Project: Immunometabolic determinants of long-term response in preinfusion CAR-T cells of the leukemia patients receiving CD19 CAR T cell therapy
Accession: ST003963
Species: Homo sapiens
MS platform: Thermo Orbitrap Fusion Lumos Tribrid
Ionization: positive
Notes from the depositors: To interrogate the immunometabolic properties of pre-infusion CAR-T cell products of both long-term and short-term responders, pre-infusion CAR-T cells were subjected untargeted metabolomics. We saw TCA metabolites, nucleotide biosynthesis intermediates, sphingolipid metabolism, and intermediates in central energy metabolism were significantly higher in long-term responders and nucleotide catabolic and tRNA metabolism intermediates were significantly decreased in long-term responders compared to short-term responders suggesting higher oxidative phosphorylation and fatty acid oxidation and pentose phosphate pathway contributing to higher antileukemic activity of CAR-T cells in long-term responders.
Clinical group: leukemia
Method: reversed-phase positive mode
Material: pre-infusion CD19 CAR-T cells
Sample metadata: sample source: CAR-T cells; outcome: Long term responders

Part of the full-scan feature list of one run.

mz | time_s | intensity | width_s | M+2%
998.7058 | 276 | 9.3e5 | 6 | -
998.5052 | 276 | 8.8e5 | 7 | -
998.1042 | 276 | 8.6e5 | 4 | -
713.0767 | 276 | 8.3e5 | 5 | -
624.4442 | 276 | 7.5e5 | 4 | -
831.7551 | 276 | 7.5e5 | 7 | -
624.3188 | 276 | 6.4e5 | 4 | -
719.0807 | 276 | 1.9e5 | 4 | -
832.4233 | 276 | 1.6e6 | 8 | -
998.3048 | 276 | 9.9e5 | 6 | -
713.9361 | 276 | 7.2e5 | 7 | -
624.5694 | 276 | 6.7e5 | 4 | -
624.1937 | 276 | 4.8e5 | 4 | -
178.2840 | 276 | 3.6e5 | 3 | -
124.0869 | 276 | 3.1e5 | 4 | -
624.8207 | 276 | 1.7e5 | 3 | -
998.9053 | 277 | 3.7e5 | 13 | -
261.1445 | 277 | 3.6e5 | 3 | -
314.1811 | 277 | 3.4e5 | 3 | -
538.7814 | 277 | 2.8e5 | 3 | -
249.2435 | 277 | 2.8e5 | 16 | -
538.5308 | 277 | 1.8e5 | 3 | -
297.1546 | 277 | 1.7e5 | 3 | -
489.6159 | 278 | 2.8e5 | 3 | -
719.2240 | 278 | 2.2e5 | 11 | -
838.9263 | 278 | 2.0e5 | 7 | -
719.3681 | 278 | 2.0e5 | 9 | -
114.0912 | 278 | 4.1e5 | 3 | -
969.2981 | 278 | 2.3e5 | 3 | -
497.4798 | 278 | 1.9e5 | 14 | -
113.9636 | 279 | 6.8e5 | 3 | -
249.4943 | 279 | 1.9e5 | 10 | -
209.1383 | 280 | 2.2e5 | 3 | -
709.3685 | 281 | 6.8e5 | 4 | -
182.1087 | 281 | 4.3e5 | 3 | -
620.8233 | 281 | 4.3e5 | 4 | -
620.6980 | 281 | 2.2e5 | 4 | -
136.1030 | 281 | 2.2e5 | 3 | -
131.0814 | 281 | 2.0e5 | 50 | -
827.2604 | 281 | 1.9e5 | 9 | -
709.5116 | 281 | 8.2e5 | 5 | -
827.5954 | 281 | 5.6e5 | 5 | -
827.4284 | 281 | 4.4e5 | 4 | -
620.9485 | 281 | 3.4e5 | 4 | -
992.7113 | 281 | 2.1e5 | 5 | -
705.2044 | 281 | 1.7e5 | 3 | -
992.9123 | 282 | 2.3e5 | 5 | -
709.2256 | 282 | 2.0e5 | 7 | -
344.2279 | 283 | 1.3e6 | 3 | -
130.1589 | 283 | 6.8e5 | 2 | -
327.2015 | 283 | 5.5e5 | 3 | -
168.1469 | 283 | 2.3e5 | 3 | -
227.1755 | 284 | 2.2e5 | 7 | -
125.0363 | 285 | 3.6e5 | 4 | -
113.1072 | 285 | 3.6e5 | 2 | -
141.0910 | 285 | 1.8e5 | 15 | -
358.2073 | 286 | 3.3e5 | 3 | -
113.9635 | 286 | 6.5e5 | 2 | -
246.1701 | 287 | 3.9e5 | 3 | -
150.0914 | 288 | 5.5e5 | 18 | -
372.1865 | 288 | 2.0e5 | 3 | -
706.0828 | 289 | 1.8e5 | 3 | -
131.1178 | 290 | 1.3e6 | 43 | -
121.0841 | 290 | 5.1e5 | 13 | -
371.2275 | 290 | 4.7e5 | 3 | -
343.0343 | 290 | 3.1e5 | 3 | -
360.0608 | 290 | 3.1e5 | 3 | -
365.0162 | 290 | 1.9e5 | 3 | -
174.1488 | 291 | 4.8e5 | 4 | -
718.7869 | 292 | 1.8e5 | 3 | -
718.5874 | 292 | 2.3e5 | 2 | -
118.0862 | 293 | 1.3e6 | 10 | -
402.2335 | 293 | 3.1e5 | 3 | -
138.0911 | 293 | 2.2e5 | 3 | -
113.1072 | 294 | 3.9e5 | 4 | -
124.0757 | 296 | 3.2e5 | 8 | -
814.4414 | 296 | 2.5e5 | 3 | -
416.2127 | 296 | 1.9e5 | 3 | -
432.2804 | 296 | 1.3e6 | 3 | -
415.2539 | 296 | 2.8e5 | 3 | -
543.2971 | 296 | 2.2e5 | 3 | -
340.2595 | 297 | 3.4e5 | 3 | -
220.1332 | 297 | 2.1e5 | 4 | -
113.1072 | 299 | 3.8e5 | 3 | -
125.0597 | 299 | 2.7e5 | 6 | -
446.2597 | 299 | 2.5e5 | 3 | -
215.1256 | 301 | 1.6e5 | 5 | -
476.3066 | 302 | 1.3e6 | 3 | 4
143.9969 | 302 | 2.0e5 | 92 | -
459.2802 | 302 | 1.9e5 | 3 | -
113.1072 | 302 | 3.8e5 | 7 | -
304.2121 | 304 | 2.2e5 | 3 | -
118.0862 | 305 | 1.3e6 | 3 | -
125.9862 | 305 | 5.7e5 | 177 | -
490.2859 | 305 | 1.8e5 | 3 | -
649.3595 | 306 | 1.7e5 | 3 | -
113.9636 | 306 | 5.3e5 | 7 | -
520.3329 | 307 | 1.1e6 | 3 | 5
950.1624 | 308 | 1.8e5 | 3 | -
114.0913 | 308 | 6.5e5 | 6 | -
504.2655 | 308 | 2.3e5 | 3 | -
692.8753 | 308 | 2.1e5 | 3 | -
736.3915 | 309 | 8.5e5 | 3 | -
216.1958 | 310 | 3.9e5 | 4 | -
534.3124 | 310 | 1.8e5 | 3 | -
202.2165 | 311 | 3.4e5 | 3 | -
183.1017 | 311 | 3.3e5 | 7 | -
1102.1571 | 311 | 2.5e5 | 3 | -
1123.1919 | 311 | 1.9e5 | 3 | -
1123.0804 | 311 | 1.8e5 | 3 | -
564.3592 | 312 | 7.9e5 | 3 | -
113.9636 | 312 | 5.6e5 | 76 | -
453.3438 | 312 | 4.8e5 | 3 | -
122.0964 | 312 | 1.4e6 | 4 | -
223.1541 | 312 | 5.8e5 | 3 | -
830.7580 | 313 | 5.0e5 | 3 | -
116.1069 | 313 | 3.4e5 | 9 | -
664.6745 | 313 | 3.3e5 | 6 | -
1107.3413 | 313 | 3.1e5 | 3 | -
664.7414 | 313 | 3.0e5 | 2 | -
996.4073 | 313 | 2.6e5 | 5 | -
766.9312 | 313 | 9.4e5 | 3 | -
830.5919 | 313 | 7.9e5 | 2 | -
766.7777 | 313 | 7.4e5 | 3 | -
712.0794 | 313 | 7.3e5 | 4 | -
766.8547 | 313 | 6.6e5 | 3 | -
830.5083 | 313 | 6.4e5 | 3 | -
766.6232 | 313 | 6.2e5 | 3 | -
906.0993 | 313 | 6.1e5 | 2 | -
905.9169 | 313 | 5.8e5 | 3 | -
830.3413 | 313 | 5.7e5 | 3 | -
712.2232 | 313 | 5.5e5 | 3 | -
712.0078 | 313 | 5.3e5 | 3 | -
906.0077 | 313 | 4.7e5 | 4 | -
1107.0058 | 313 | 4.6e5 | 4 | -
712.1510 | 313 | 4.1e5 | 3 | -
819.2482 | 313 | 3.8e5 | 3 | -
996.2064 | 313 | 3.2e5 | 2 | -
1106.8955 | 313 | 3.1e5 | 3 | -
905.7341 | 313 | 3.1e5 | 3 | -
830.2577 | 313 | 2.9e5 | 2 | -
767.0090 | 313 | 2.8e5 | 6 | -
767.0853 | 313 | 2.7e5 | 4 | -
290.1599 | 313 | 2.5e5 | 4 | -
906.1903 | 313 | 2.4e5 | 5 | -
1245.3819 | 313 | 2.4e5 | 3 | -
295.1154 | 313 | 2.1e5 | 4 | -
664.8079 | 313 | 2.0e5 | 3 | -
1245.1314 | 313 | 2.0e5 | 3 | -
712.4379 | 313 | 1.9e5 | 3 | -
996.1063 | 313 | 1.7e5 | 6 | -
910.2754 | 313 | 1.7e5 | 4 | -
268.2119 | 313 | 1.7e5 | 3 | -
830.4244 | 314 | 8.2e5 | 4 | -
766.7003 | 314 | 6.7e5 | 3 | -
780.0659 | 314 | 5.6e5 | 4 | -
711.8647 | 314 | 5.5e5 | 2 | -
996.5078 | 314 | 5.1e5 | 3 | -
996.6081 | 314 | 4.7e5 | 3 | -
766.5458 | 314 | 4.7e5 | 3 | -
996.3073 | 314 | 3.9e5 | 3 | -
905.8251 | 314 | 3.8e5 | 3 | -
1224.8122 | 314 | 3.6e5 | 4 | -
819.0468 | 314 | 3.2e5 | 3 | -
909.8298 | 314 | 3.2e5 | 3 | -
845.8660 | 314 | 3.0e5 | 4 | -
818.9474 | 314 | 3.0e5 | 3 | -
909.9394 | 314 | 2.8e5 | 4 | -
830.9253 | 314 | 2.7e5 | 4 | -
548.2917 | 314 | 2.6e5 | 3 | -
910.1632 | 314 | 2.4e5 | 4 | -
910.0519 | 314 | 2.3e5 | 4 | -
766.4685 | 314 | 2.2e5 | 4 | -
1106.7845 | 314 | 2.2e5 | 4 | -
906.2814 | 314 | 2.1e5 | 3 | -
1023.5574 | 314 | 2.1e5 | 3 | -
664.5411 | 314 | 1.7e5 | 4 | -
714.5599 | 314 | 1.6e6 | 4 | -
952.4096 | 314 | 1.6e6 | 4 | -
857.4705 | 314 | 1.4e6 | 4 | -
952.5216 | 314 | 1.4e6 | 4 | -
1071.4596 | 314 | 1.2e6 | 3 | -
779.3369 | 314 | 1.2e6 | 4 | -
714.4764 | 314 | 1.2e6 | 4 | -
1071.5851 | 314 | 1.1e6 | 4 | -
952.7441 | 314 | 1.1e6 | 4 | -
779.8837 | 314 | 1.1e6 | 5 | -
714.9774 | 314 | 1.1e6 | 4 | -
952.8555 | 314 | 9.5e5 | 3 | -
1071.3343 | 314 | 7.9e5 | 5 | -
779.2459 | 314 | 7.0e5 | 3 | -
779.9750 | 314 | 6.9e5 | 4 | -
705.2237 | 314 | 6.9e5 | 2 | -
769.1521 | 314 | 6.7e5 | 4 | -
1071.9614 | 314 | 6.7e5 | 3 | -
769.0611 | 314 | 5.9e5 | 4 | -
711.9363 | 314 | 5.4e5 | 3 | -
659.6711 | 314 | 5.3e5 | 3 | -
1224.5242 | 314 | 5.1e5 | 4 | -
857.8714 | 314 | 4.9e5 | 4 | -
